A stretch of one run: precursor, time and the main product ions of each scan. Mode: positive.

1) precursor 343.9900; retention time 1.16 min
m/z:
268.9749,269.9764,285.0070,286.0077,287.0042,305.0135,324.9828,325.9831,326.9588,343.9940
relative abundance:
395,151,980,948,832,130,344,249,207,1000

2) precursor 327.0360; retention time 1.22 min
m/z:
73.0469,91.0572,98.9839,105.0727,268.9760,269.9757,270.9948,285.0074,286.0082,289.0028
relative abundance:
173,745,1000,37,198,49,87,139,37,40

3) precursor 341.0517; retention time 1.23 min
m/z:
73.0469,91.0572,93.0365,105.0726,268.9760,285.0072,286.0074,287.0047,303.0170,324.9833
relative abundance:
198,1000,29,52,49,168,42,27,27,22

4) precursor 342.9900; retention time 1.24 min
m/z:
268.9757,269.9752,285.0071,286.0078,287.0046,303.0172,324.9826,325.9831,341.0497,342.9935
relative abundance:
282,76,1000,305,245,143,185,96,178,744

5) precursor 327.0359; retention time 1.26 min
m/z:
73.0470,91.0573,98.9839,116.9944,268.9760,269.9758,270.9944,285.0072,286.0077,289.0024
relative abundance:
154,716,1000,31,194,46,71,123,35,41

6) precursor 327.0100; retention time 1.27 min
m/z:
91.0572,98.9839,174.9908,268.9761,269.9767,270.9955,271.9926,285.0073,286.0076,289.0022
relative abundance:
165,1000,140,245,48,88,34,199,46,56

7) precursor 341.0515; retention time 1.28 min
m/z:
73.0470,91.0572,92.0559,93.0365,105.0727,268.9754,285.0071,286.0078,287.0050,324.9827
relative abundance:
172,1000,46,28,40,46,143,43,25,27

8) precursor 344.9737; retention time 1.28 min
m/z:
57.0704,73.0470,91.0572,92.0559,93.0541,105.0724,285.0068,287.0052,342.9955,344.9720
relative abundance:
34,240,1000,65,107,42,57,59,91,308

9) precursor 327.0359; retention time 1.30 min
m/z:
57.0703,71.0857,73.0469,91.0572,98.9838,268.9757,269.9762,270.9959,285.0070,289.0028
relative abundance:
38,41,139,606,1000,151,39,64,99,37

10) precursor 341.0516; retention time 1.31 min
m/z:
73.0470,91.0572,92.0568,93.0365,93.0540,105.0728,268.9758,285.0071,286.0084,287.0057
relative abundance:
188,1000,40,32,39,35,41,135,44,33

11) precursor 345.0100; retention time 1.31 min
m/z:
115.0743,268.9749,270.9708,285.0068,286.0068,287.0055,324.9797,326.9641,342.9934,343.0493
relative abundance:
146,292,130,907,350,665,249,97,1000,141

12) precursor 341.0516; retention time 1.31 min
m/z:
73.0470,91.0573,92.0559,93.0367,93.0542,105.0727,268.9762,285.0076,286.0070,287.0046
relative abundance:
188,1000,47,29,35,41,45,131,39,30

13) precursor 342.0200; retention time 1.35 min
m/z:
268.9759,269.9757,270.9931,285.0072,286.0077,287.0038,303.0169,324.9830,325.9820,342.0150
relative abundance:
258,53,45,1000,261,222,156,198,53,42

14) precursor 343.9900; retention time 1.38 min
m/z:
268.9744,269.9742,285.0064,286.0066,287.0048,303.0163,305.0147,326.9589,342.0518,343.9944
relative abundance:
317,246,937,788,579,124,134,122,219,1000

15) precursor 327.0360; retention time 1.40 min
m/z:
73.0470,91.0573,98.9839,105.0728,268.9763,269.9761,270.9943,285.0073,286.0083,289.0024
relative abundance:
167,799,1000,33,208,56,87,149,35,50

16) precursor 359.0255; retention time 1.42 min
m/z:
57.0703,73.0470,91.0572,92.0393,92.0567,93.0541,342.9935,344.9716,345.9734,359.0254
relative abundance:
78,160,1000,62,76,72,122,219,73,302

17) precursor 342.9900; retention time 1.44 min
m/z:
268.9758,285.0070,286.0073,287.0053,303.0175,324.9834,325.9827,341.0132,341.0503,342.9943
relative abundance:
232,1000,299,224,143,224,64,84,106,708

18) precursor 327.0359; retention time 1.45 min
m/z:
73.0469,91.0572,98.9838,105.0727,268.9760,269.9756,270.9954,285.0069,286.0073,289.0023
relative abundance:
175,824,1000,40,187,70,72,141,48,57

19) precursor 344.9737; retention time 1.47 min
m/z:
73.0469,91.0572,93.0364,93.0540,105.0725,268.9756,285.0063,287.0053,342.9950,344.9719
relative abundance:
208,1000,43,102,44,31,61,55,89,374

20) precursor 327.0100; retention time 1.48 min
m/z:
91.0572,98.9839,174.9907,268.9760,269.9769,270.9944,285.0070,286.0076,287.0078,289.0023
relative abundance:
216,1000,143,288,75,131,248,65,36,73

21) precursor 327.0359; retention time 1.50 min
m/z:
57.0702,71.0857,73.0469,91.0572,98.9838,116.9941,268.9759,269.9763,270.9965,285.0071
relative abundance:
34,33,119,550,1000,33,133,47,40,92

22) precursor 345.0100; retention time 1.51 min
m/z:
268.9740,269.9749,285.0064,286.0048,287.0039,288.0051,324.9813,327.0345,342.9929,343.0526
relative abundance:
295,208,640,282,675,83,109,94,1000,92

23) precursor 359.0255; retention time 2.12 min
m/z:
71.0859,73.0469,91.0573,92.0373,98.9838,107.9771,343.9903,359.0255
relative abundance:
89,262,1000,296,66,60,68,128

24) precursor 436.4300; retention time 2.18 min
m/z:
149.0222,150.0254,167.0328,301.2900,313.0762,379.2425,381.7768,382.0522,415.4449
relative abundance:
1000,113,125,22,21,22,21,21,20

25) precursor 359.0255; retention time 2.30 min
m/z:
57.0703,73.0469,91.0571,92.0373,122.0096,267.0544,342.9926,359.0259
relative abundance:
104,149,1000,310,65,80,83,342

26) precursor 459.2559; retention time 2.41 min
m/z:
71.0856,92.0438,176.2149,218.9825,235.0073,253.0171,254.0197,258.9610,260.9594,372.9379
relative abundance:
91,129,72,101,512,1000,290,311,101,78

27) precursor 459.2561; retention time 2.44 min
m/z:
218.9816,235.0068,236.0087,253.0172,254.0193,255.0153,258.9616,259.9624,260.9598,372.9405
relative abundance:
131,593,134,1000,236,164,266,127,134,161

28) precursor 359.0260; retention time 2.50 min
m/z:
57.0704,73.0470,91.0573,199.0457,218.9822,219.9825,220.9787,333.2456,342.9931,359.0242
relative abundance:
74,105,1000,85,440,304,534,112,99,125

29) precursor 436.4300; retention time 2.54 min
m/z:
122.0710,125.9028,144.1228,149.0224,157.0824,167.0334,173.1371,192.8626,375.9192
relative abundance:
109,54,67,1000,64,114,74,73,99

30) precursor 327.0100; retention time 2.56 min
m/z:
98.9839,174.9910,176.9881
relative abundance:
1000,133,26

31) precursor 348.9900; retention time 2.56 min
m/z:
59.0495,80.9479,90.9766,92.0438,98.9834,101.0593,139.0148,149.0222,292.9424,304.8878
relative abundance:
83,56,765,84,62,1000,156,231,60,56

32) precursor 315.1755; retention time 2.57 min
m/z:
64.9777,90.9765,91.0574,109.1008,225.0414,226.0423,227.0389,255.1541,313.1589,315.1748
relative abundance:
30,250,29,19,145,21,18,31,197,1000

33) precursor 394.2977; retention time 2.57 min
m/z:
57.0703,59.0495,71.0859,87.0438,106.9500,122.9239,123.9402,149.0222,150.0255,151.0270
relative abundance:
131,83,174,78,35,115,142,1000,536,92

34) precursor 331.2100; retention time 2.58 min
m/z:
98.9838,107.9662,174.9907,176.9875,329.1537,329.1906,331.2059
relative abundance:
1000,28,83,64,117,382,743

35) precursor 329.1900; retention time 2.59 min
m/z:
98.9839,122.9239,123.9400,174.9911,176.9880,327.1757,329.1907
relative abundance:
1000,76,51,100,44,64,411

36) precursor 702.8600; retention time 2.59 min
m/z:
90.9765,158.9628,159.9668,226.9496,227.9526
relative abundance:
652,927,21,1000,32

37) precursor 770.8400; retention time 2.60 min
m/z:
90.9765,158.9629,226.9497,227.9532
relative abundance:
481,756,1000,36

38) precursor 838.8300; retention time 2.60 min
m/z:
90.9765,158.9628,226.9497,227.9531
relative abundance:
256,409,1000,37

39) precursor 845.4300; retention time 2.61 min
m/z:
90.9765,106.9501,158.9628,174.9366,226.9496,227.9525,242.9235,294.9368,362.9234,430.9090
relative abundance:
497,226,458,135,1000,25,304,30,94,23

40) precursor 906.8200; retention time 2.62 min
m/z:
90.9765,158.9629,226.9497,227.9527,362.9238
relative abundance:
230,414,1000,35,23

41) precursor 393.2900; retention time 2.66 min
m/z:
120.0024,122.9238,149.0222,150.0256,167.0327,174.9365,190.9106,191.0389,281.1699,393.2939
relative abundance:
66,798,1000,116,74,33,85,184,34,368

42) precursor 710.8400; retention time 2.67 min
m/z:
106.9501,122.9240,158.9628,174.9365,226.9497,242.9237,362.9233
relative abundance:
137,60,412,129,1000,324,178

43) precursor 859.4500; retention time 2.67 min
m/z:
90.9764,106.9502,120.0023,122.9237,158.9627,174.9366,226.9497,242.9233,244.9210,255.9759
relative abundance:
577,413,255,317,623,227,1000,435,281,224

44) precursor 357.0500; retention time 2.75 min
m/z:
104.1065,168.0674,176.9905,190.0491,195.0013,217.1166,265.0060,285.0069,300.9990,357.0511
relative abundance:
116,81,121,1000,123,97,101,110,88,343

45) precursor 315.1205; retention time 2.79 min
m/z:
146.1164,148.0956,149.0993,162.1112,168.0676,169.0710,170.0626,176.0339,190.0494
relative abundance:
49,498,36,104,1000,60,45,68,82

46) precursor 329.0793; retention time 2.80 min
m/z:
91.0573,97.0281,98.9839,116.9941,160.0955,162.1112,163.1144,168.0675,176.0339,190.0493
relative abundance:
51,52,1000,36,56,321,30,99,411,248

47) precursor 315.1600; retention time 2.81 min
m/z:
146.1164,147.1200,148.0956,149.0992,160.0956,162.1112,163.1147,168.0675,169.0706,176.0337
relative abundance:
809,81,1000,76,73,531,45,740,45,67

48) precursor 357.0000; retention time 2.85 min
m/z:
119.9907,135.0141,179.0035,180.0069,190.0494,202.1061
relative abundance:
24,238,1000,59,181,29

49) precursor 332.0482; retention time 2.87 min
m/z:
98.9840,116.9943,135.0139,155.0803,158.1166,162.1109,179.0035,180.0071,190.1062
relative abundance:
845,35,53,288,32,46,1000,54,32

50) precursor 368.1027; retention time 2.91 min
m/z:
57.0340,59.0495,92.0443,101.0592,135.0137,179.0034,180.0065,190.1062,214.9681,327.0738
relative abundance:
36,359,32,90,40,1000,36,204,24,41

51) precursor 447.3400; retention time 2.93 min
m/z:
127.0385,145.0483,149.0220,163.0587,164.0620,168.0675,328.7885,359.0251,360.0261,383.0079
relative abundance:
340,1000,869,602,47,109,48,210,64,48

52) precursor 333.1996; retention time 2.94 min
m/z:
87.0439,98.9839,101.0594,126.0211,144.1007,146.1163,168.0676,179.0033,182.0581,190.1060
relative abundance:
63,699,44,133,325,42,665,43,1000,112

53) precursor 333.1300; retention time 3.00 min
m/z:
98.9838,118.1218,136.0607,168.0676,176.9872,182.0579,190.1060,198.0778,199.0807,331.2040
relative abundance:
871,99,206,373,86,356,96,1000,80,75

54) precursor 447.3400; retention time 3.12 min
m/z:
136.0608,149.0222,196.0735,197.0763,198.0691,359.0256,360.0251
relative abundance:
184,178,1000,82,20,22,24

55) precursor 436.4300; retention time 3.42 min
m/z:
149.0222,150.0261,167.0328,283.2796,303.9952,308.7643,387.4385,423.1642
relative abundance:
1000,106,145,23,23,20,23,24

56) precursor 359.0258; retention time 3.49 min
m/z:
57.0703,70.9157,73.0469,85.1017,91.0573,112.8747,287.0654,342.9962,343.9898,359.0252
relative abundance:
58,47,219,47,1000,47,54,103,66,228

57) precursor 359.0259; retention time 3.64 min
m/z:
57.0702,73.0471,91.0572,193.0562,285.0073,343.9958,359.0245
relative abundance:
58,151,1000,61,102,77,385

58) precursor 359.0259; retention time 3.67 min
m/z:
57.0702,71.0858,73.0469,74.0505,91.0572,342.9940,359.0252
relative abundance:
73,73,219,45,1000,82,251

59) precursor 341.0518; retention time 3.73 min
m/z:
59.0496,71.0859,73.0470,91.0573,109.0676,268.9776,285.0063,286.0079,303.0166,324.9833
relative abundance:
27,27,182,1000,24,34,231,34,37,30

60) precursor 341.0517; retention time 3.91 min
m/z:
73.0468,91.0573,92.0438,92.0563,101.0594,249.0105,268.9764,285.0080,287.0019,297.1613
relative abundance:
211,1000,35,21,28,23,30,193,22,30

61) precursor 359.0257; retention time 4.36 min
m/z:
57.0703,73.0471,86.0123,91.0573,95.0853,229.8026,285.0056,344.9742,348.8392,359.0252
relative abundance:
65,94,56,1000,75,67,73,106,63,245

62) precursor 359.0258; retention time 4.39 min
m/z:
71.0860,73.0470,85.8885,91.0573,92.0376,157.9018,342.9934,343.9967,344.9737,359.0254
relative abundance:
68,102,47,1000,133,47,96,52,93,293

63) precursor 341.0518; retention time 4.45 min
m/z:
57.0704,59.0495,73.0470,91.0572,93.0366,105.0727,268.9755,285.0085
relative abundance:
20,22,162,1000,29,26,62,154

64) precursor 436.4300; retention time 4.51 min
m/z:
149.0222,150.0256,167.0329,294.7654,355.7401
relative abundance:
1000,117,144,24,27

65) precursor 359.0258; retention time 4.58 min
m/z:
57.0706,71.0859,73.0470,91.0572,92.0568,150.0424,324.9809,342.9944,344.9736,359.0256
relative abundance:
60,60,172,1000,61,48,53,107,82,260

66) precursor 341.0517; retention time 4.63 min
m/z:
73.0469,91.0572,92.0451,93.0363,101.0595,105.0725,268.9758,285.0067,286.0068,324.9856
relative abundance:
195,1000,35,25,25,63,37,194,36,25

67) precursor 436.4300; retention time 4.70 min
m/z:
149.0223,150.0255,167.0331,249.0667,262.1533,301.2882
relative abundance:
1000,120,195,25,23,34

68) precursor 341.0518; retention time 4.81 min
m/z:
57.0703,73.0469,91.0573,92.0433,101.0595,105.0723,268.9764,285.0074,287.0051
relative abundance:
27,165,1000,28,27,26,31,173,21

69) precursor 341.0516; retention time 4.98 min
m/z:
57.0703,73.0470,87.0441,91.0572,92.0564,93.0540,105.0723,137.0446,268.9760,285.0072
relative abundance:
38,172,22,1000,38,21,34,67,68,156

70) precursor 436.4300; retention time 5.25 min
m/z:
149.0223,150.0255,167.0326,171.2231,188.1378,262.9035,301.2879,373.1716
relative abundance:
1000,102,169,20,28,23,38,31

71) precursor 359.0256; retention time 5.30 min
m/z:
57.0702,73.0470,91.0572,98.0255,129.0171,166.8236,330.8904,342.9944,344.9733,359.0240
relative abundance:
120,102,1000,62,78,64,62,73,94,286

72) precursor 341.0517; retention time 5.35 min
m/z:
57.0703,73.0469,91.0573,93.0364,101.0592,105.0726,268.9746,285.0068,286.0071,303.0160
relative abundance:
28,165,1000,34,21,21,26,226,24,25

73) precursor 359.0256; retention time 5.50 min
m/z:
57.0703,71.0855,73.0469,91.0572,92.0450,272.0415,285.0074,342.9921,344.9731,359.0248
relative abundance:
72,75,84,1000,126,44,62,68,72,220

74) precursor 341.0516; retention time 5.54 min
m/z:
57.0702,73.0470,91.0572,92.0566,95.0855,101.0596,105.0729,268.9742,285.0066,286.0062
relative abundance:
26,143,1000,34,24,23,25,30,154,24

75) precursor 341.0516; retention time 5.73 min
m/z:
71.0859,73.0469,91.0572,92.0561,101.0595,105.0728,268.9752,285.0070,286.0072,324.9818
relative abundance:
24,218,1000,26,40,25,26,215,30,24

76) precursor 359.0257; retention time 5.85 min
m/z:
57.0703,71.0859,73.0470,85.1011,91.0572,129.0171,344.9728,359.0243
relative abundance:
78,101,140,57,1000,76,118,415

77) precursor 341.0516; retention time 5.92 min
m/z:
73.0469,91.0572,101.0596,268.9764,285.0068,286.0094,303.0157
relative abundance:
170,1000,24,24,170,23,27

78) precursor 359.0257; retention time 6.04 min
m/z:
57.0703,71.0859,73.0470,91.0573,92.0376,105.0727,285.0100,342.9936,344.9757,359.0248
relative abundance:
56,56,181,1000,121,54,50,63,63,244

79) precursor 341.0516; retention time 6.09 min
m/z:
57.0704,71.0859,73.0468,91.0572,92.0374,101.0591,105.0726,268.9749,285.0075,303.0191
relative abundance:
56,22,141,1000,28,23,34,32,197,28

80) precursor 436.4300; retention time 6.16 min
m/z:
149.0222,150.0255,167.0325,301.7339,321.3404,330.3434,407.7080
relative abundance:
1000,130,123,26,24,28,25

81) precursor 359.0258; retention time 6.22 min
m/z:
57.0705,71.0857,73.0469,91.0572,95.0857,103.8489,139.1313,275.1696,285.0077,359.0260
relative abundance:
58,80,215,1000,56,71,57,63,92,218

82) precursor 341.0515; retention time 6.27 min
m/z:
71.0855,73.0469,91.0572,92.0567,101.0591,105.0726,268.9753,285.0074,303.0191,324.9817
relative abundance:
32,166,1000,27,28,25,68,160,27,32

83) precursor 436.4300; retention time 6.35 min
m/z:
149.0222,150.0254,167.0328,301.2911,336.3976,402.9180
relative abundance:
1000,109,114,55,28,31

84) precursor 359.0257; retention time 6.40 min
m/z:
57.0703,71.0855,73.0470,91.0572,92.0442,142.0359,179.0578,258.1375,285.0078,359.0253
relative abundance:
71,80,124,1000,239,65,56,57,75,259

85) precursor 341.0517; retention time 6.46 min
m/z:
73.0469,91.0572,92.0440,92.0567,93.0364,105.0724,109.0676,268.9759,285.0070,286.0077
relative abundance:
212,1000,62,25,28,30,32,34,182,26

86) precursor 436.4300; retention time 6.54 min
m/z:
131.0879,149.0222,150.0255,167.0328,176.8712,250.1806,301.2892,325.8011,341.1598
relative abundance:
20,1000,115,152,23,25,48,28,27

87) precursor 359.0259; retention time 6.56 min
m/z:
57.0702,73.0471,91.0572,92.0564,156.1267,278.8072,285.0046,342.9941,344.9731,359.0240
relative abundance:
54,173,1000,54,39,40,60,77,52,267

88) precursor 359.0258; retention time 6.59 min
m/z:
73.0469,91.0572,129.0181,342.9933,344.9715,359.0253
relative abundance:
134,1000,77,107,95,276

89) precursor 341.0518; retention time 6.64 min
m/z:
73.0469,91.0572,93.0367,105.0726,109.0675,268.9748,285.0070,286.0078,303.0176
relative abundance:
197,1000,31,24,23,29,173,36,21

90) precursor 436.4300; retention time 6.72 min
m/z:
149.0222,150.0256,167.0328,301.2890,357.3514
relative abundance:
1000,112,125,34,29

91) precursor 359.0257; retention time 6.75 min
m/z:
57.0703,73.0473,91.0573,95.0856,130.1102,285.0059,329.8296,342.9932,344.9717,359.0271
relative abundance:
63,70,1000,49,50,71,54,109,60,365

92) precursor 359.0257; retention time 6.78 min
m/z:
57.0703,73.0469,77.0710,81.8738,91.0573,92.0452,141.8636,342.9924,344.9734,359.0255
relative abundance:
73,130,59,65,1000,121,71,98,82,295

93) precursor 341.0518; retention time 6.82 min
m/z:
57.0702,73.0470,91.0572,92.0375,101.0589,268.9748,285.0071,286.0078,303.0179,324.9871
relative abundance:
26,136,1000,68,27,30,201,36,25,25

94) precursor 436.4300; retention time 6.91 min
m/z:
149.0222,150.0256,167.0327,284.8881,299.1212,301.2902
relative abundance:
1000,136,178,25,30,31

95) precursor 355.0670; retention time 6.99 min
m/z:
57.0704,59.0496,73.0470,87.0442,91.0572,117.0900,285.0071,330.3508,342.9941,343.3915
relative abundance:
62,500,107,350,1000,59,239,52,54,49

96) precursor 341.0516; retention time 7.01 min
m/z:
73.0470,91.0572,101.0594,105.0724,268.9747,285.0073,286.0082,303.0158,324.9830
relative abundance:
162,1000,29,35,65,186,28,22,30

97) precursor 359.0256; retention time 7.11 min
m/z:
57.0703,71.0854,73.0470,91.0572,129.0165,285.0099,342.9950,344.9748,359.0251
relative abundance:
51,39,215,1000,49,63,76,58,311

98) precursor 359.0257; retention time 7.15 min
m/z:
50.0636,71.0855,73.0468,89.0780,91.0573,312.7390,317.2713,344.9748,359.0247
relative abundance:
52,80,245,66,1000,66,72,102,355

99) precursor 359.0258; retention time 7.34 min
m/z:
73.0470,91.0572,92.0451,93.0538,105.1366,217.0606,279.8705,342.9925,344.9745,359.0256
relative abundance:
160,1000,187,97,69,65,69,86,121,246

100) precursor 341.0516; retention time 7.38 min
m/z:
57.0703,73.0469,91.0572,92.0566,101.0590,105.0725,268.9760,285.0070,286.0102,303.0192
relative abundance:
36,200,1000,22,22,26,30,206,35,23

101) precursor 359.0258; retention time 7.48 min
m/z:
57.0701,73.0470,91.0572,130.8359,208.2061,209.9586,285.0068,342.9936,344.9743,359.0253
relative abundance:
48,201,1000,49,52,56,66,82,69,203

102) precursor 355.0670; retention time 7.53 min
m/z:
59.0495,73.0470,87.0439,91.0573,101.0588,107.9569,183.8682,261.1487,285.0070,342.9925
relative abundance:
617,133,465,1000,63,55,59,58,128,67

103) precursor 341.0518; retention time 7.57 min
m/z:
57.0702,71.0857,73.0468,91.0572,92.0450,92.0563,93.0364,105.0726,285.0075,286.0067
relative abundance:
26,31,140,1000,61,23,36,27,180,31

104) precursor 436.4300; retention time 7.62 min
m/z:
149.0221,150.0256,157.0828,167.0326,278.1452,301.2893,302.2953,336.9553,388.2959
relative abundance:
1000,109,37,159,23,36,27,23,24

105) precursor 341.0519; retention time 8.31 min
m/z:
57.0704,73.0469,91.0572,92.0442,101.0592,143.0864,268.9748,285.0071,286.0080,295.1187
relative abundance:
31,170,1000,75,30,30,47,161,31,24

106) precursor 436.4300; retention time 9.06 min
m/z:
149.0223,150.0259,155.0699,167.0326,301.2880
relative abundance:
1000,111,35,211,36

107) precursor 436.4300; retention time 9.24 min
m/z:
149.0222,150.0258,157.0831,167.0329,421.3277
relative abundance:
1000,103,22,114,28

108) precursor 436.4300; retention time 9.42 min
m/z:
149.0222,150.0259,167.0327,301.2906
relative abundance:
1000,124,138,32

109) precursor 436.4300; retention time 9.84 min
m/z:
149.0222,150.0256,167.0325,201.2310,217.9731,220.2622,315.3026,422.8087
relative abundance:
1000,164,160,22,21,22,33,29

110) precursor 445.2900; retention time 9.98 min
m/z:
124.0800,133.0849,149.0221,167.0541,177.1105,225.0410,342.9938,359.0248,360.0258,361.0230
relative abundance:
55,291,1000,129,93,43,45,339,104,85

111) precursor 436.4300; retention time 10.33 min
m/z:
149.0222,150.0256,167.0326,301.2890
relative abundance:
1000,101,137,26

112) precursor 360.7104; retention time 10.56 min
m/z:
70.0652,81.0699,107.0851,125.0951,135.0794,153.0896,163.0740,175.1178,181.0844,182.0882
relative abundance:
44,42,80,56,174,62,86,220,1000,117

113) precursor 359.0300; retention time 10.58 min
m/z:
107.0850,109.1008,125.0949,135.0795,153.0895,175.1178,181.0844,182.0879,351.1979,359.0263
relative abundance:
25,26,28,133,68,168,1000,71,28,117

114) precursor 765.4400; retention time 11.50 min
m/z:
489.2654,490.2638,506.2892,507.2784,580.2952,700.3863,704.3824,732.4156,734.3907,735.3939
relative abundance:
182,82,203,79,290,329,265,220,1000,452

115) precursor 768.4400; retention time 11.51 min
m/z:
489.2662,506.2927,507.2834,580.2929,686.3685,704.3802,705.3844,734.3911,735.3938,736.3977
relative abundance:
353,187,204,358,150,414,195,1000,604,220

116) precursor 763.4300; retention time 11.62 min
m/z:
485.2696,517.3007,534.3245,535.3202,608.3223,609.3236,714.4011,732.4133,733.4166,763.4260
relative abundance:
129,200,1000,425,488,111,361,964,459,895

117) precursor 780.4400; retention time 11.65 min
m/z:
517.2984,534.3236,535.3122,608.3246,732.4118,750.4200,762.4218,763.4253,764.4307,780.4320
relative abundance:
204,230,143,265,279,154,908,504,227,1000

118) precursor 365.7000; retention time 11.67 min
m/z:
107.0850,109.1010,115.0745,117.0907,125.0951,135.0791,153.0900,175.1175,181.0845,182.0885
relative abundance:
27,25,78,32,41,151,70,148,1000,76

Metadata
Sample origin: Theonella swinhoei
MS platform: Q Exactive
Preparation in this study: Whole sponge extracts and extracts of Entotheonella-enriched cell fractions from differential centrifugation; UPLC-MS/MS or nanoLC-MS/MS on a Q Exactive.
Strain: yellow chemotype
Material: whole sponge extract
Data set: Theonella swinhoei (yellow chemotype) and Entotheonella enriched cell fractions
